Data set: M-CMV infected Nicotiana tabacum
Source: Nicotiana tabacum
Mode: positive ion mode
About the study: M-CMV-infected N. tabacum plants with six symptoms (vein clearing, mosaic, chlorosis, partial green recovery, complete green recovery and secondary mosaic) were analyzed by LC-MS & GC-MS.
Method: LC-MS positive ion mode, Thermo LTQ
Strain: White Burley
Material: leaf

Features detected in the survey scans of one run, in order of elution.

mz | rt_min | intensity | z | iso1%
845.7 | 6.20 | 1.9e4 | - | -
732.7 | 6.20 | 1.5e4 | - | -
634.6 | 6.21 | 5.9e4 | - | -
904.8 | 6.21 | 4.0e4 | - | -
882.9 | 6.21 | 2.7e4 | - | -
781.3 | 6.21 | 1.5e4 | - | -
710.8 | 6.21 | 1.3e4 | 1 | 66
762.6 | 6.21 | 1.1e4 | - | -
832.7 | 6.21 | 1.1e4 | - | -
907.6 | 6.22 | 5.3e4 | 1 | 67
880.6 | 6.22 | 4.0e4 | - | -
301.3 | 6.22 | 2.3e4 | - | -
636.5 | 6.22 | 2.1e4 | - | -
815.8 | 6.22 | 2.0e4 | - | -
960.9 | 6.22 | 1.7e4 | - | -
626.7 | 6.22 | 1.6e4 | - | -
658.5 | 6.22 | 1.3e4 | - | -
726.7 | 6.22 | 1.2e4 | - | -
984.3 | 6.22 | 1.2e4 | - | -
992.7 | 6.22 | 1.1e4 | - | -
766.7 | 6.22 | 1.1e4 | - | -
599.7 | 6.23 | 2.0e4 | - | -
429.5 | 6.23 | 1.9e4 | 1 | 34
924.8 | 6.23 | 1.7e4 | - | -
670.5 | 6.23 | 1.7e4 | - | -
600.7 | 6.23 | 1.3e4 | - | -
833.7 | 6.23 | 1.3e4 | - | -
388.3 | 6.23 | 1.2e4 | - | -
993.7 | 6.23 | 1.2e4 | 1 | 81
995.3 | 6.23 | 1.2e4 | - | -
593.7 | 6.23 | 1.0e4 | - | -
594.3 | 6.23 | 5.2e4 | 1 | 37
925.8 | 6.23 | 3.1e4 | - | -
842.6 | 6.23 | 1.7e4 | - | -
664.6 | 6.23 | 1.4e4 | - | -
853.0 | 6.23 | 1.3e4 | - | -
585.7 | 6.23 | 1.2e4 | - | -
922.5 | 6.23 | 1.2e4 | - | -
845.5 | 6.24 | 4.5e4 | 1 | 75
840.6 | 6.24 | 4.4e4 | 1 | 63
905.7 | 6.24 | 2.9e4 | - | -
873.8 | 6.24 | 2.1e4 | - | -
772.4 | 6.24 | 1.3e4 | - | -
686.4 | 6.24 | 1.2e4 | - | -
951.4 | 6.24 | 1.0e4 | - | -
891.7 | 6.24 | 1.0e4 | - | -
747.8 | 6.25 | 3.8e4 | 1 | 53
839.8 | 6.25 | 2.1e4 | - | -
938.9 | 6.25 | 2.0e4 | - | -
641.5 | 6.25 | 1.5e4 | - | -
906.7 | 6.26 | 4.6e4 | - | -
764.4 | 6.26 | 3.7e4 | 1 | 64
881.2 | 6.26 | 3.2e4 | - | -
892.7 | 6.26 | 1.5e4 | 1 | 73
894.9 | 6.26 | 1.5e4 | - | -
956.0 | 6.26 | 1.4e4 | 1 | 44
854.7 | 6.26 | 1.4e4 | - | -
759.6 | 6.26 | 1.2e4 | - | -
654.5 | 6.26 | 1.8e4 | 1 | 66
950.4 | 6.26 | 1.4e4 | - | -
758.6 | 6.26 | 1.4e4 | - | -
681.9 | 6.26 | 1.4e4 | - | -
707.7 | 6.26 | 1.3e4 | - | -
919.6 | 6.26 | 1.2e4 | - | -
948.3 | 6.26 | 1.2e4 | - | -
837.5 | 6.26 | 1.1e4 | - | -
708.8 | 6.26 | 1.0e4 | - | -
638.6 | 6.27 | 4.7e4 | 1 | 60
780.6 | 6.27 | 4.4e4 | 1 | 40
872.8 | 6.27 | 3.4e4 | - | -
632.5 | 6.27 | 3.2e4 | - | -
903.8 | 6.27 | 3.1e4 | - | -
668.5 | 6.27 | 2.7e4 | - | -
637.7 | 6.27 | 2.5e4 | - | -
642.5 | 6.27 | 2.5e4 | 1 | 64
844.8 | 6.27 | 2.1e4 | - | -
643.4 | 6.27 | 1.4e4 | - | -
944.6 | 6.27 | 1.4e4 | - | -
924.5 | 6.27 | 1.2e4 | - | -
929.7 | 6.27 | 1.2e4 | - | -
926.9 | 6.27 | 1.0e4 | - | -
859.7 | 6.27 | 1.0e4 | - | -
468.3 | 6.27 | 1.0e4 | - | -
445.4 | 6.27 | 1.0e4 | - | -
141.0 | 6.28 | 3.0e4 | - | -
937.8 | 6.28 | 2.9e4 | - | -
953.8 | 6.28 | 2.5e4 | 1 | 72
698.4 | 6.28 | 1.5e4 | - | -
627.9 | 6.28 | 1.4e4 | - | -
172.4 | 6.28 | 1.3e4 | - | -
666.7 | 6.28 | 1.3e4 | - | -
949.4 | 6.28 | 1.3e4 | - | -
628.9 | 6.28 | 1.3e4 | - | -
734.7 | 6.28 | 1.0e4 | - | -
932.5 | 6.29 | 2.0e4 | - | -
615.9 | 6.29 | 1.2e4 | - | -
882.2 | 6.29 | 4.7e4 | - | -
879.9 | 6.30 | 5.1e4 | - | -
485.0 | 6.30 | 1.7e4 | 1 | 24
359.3 | 6.31 | 1.2e4 | - | -
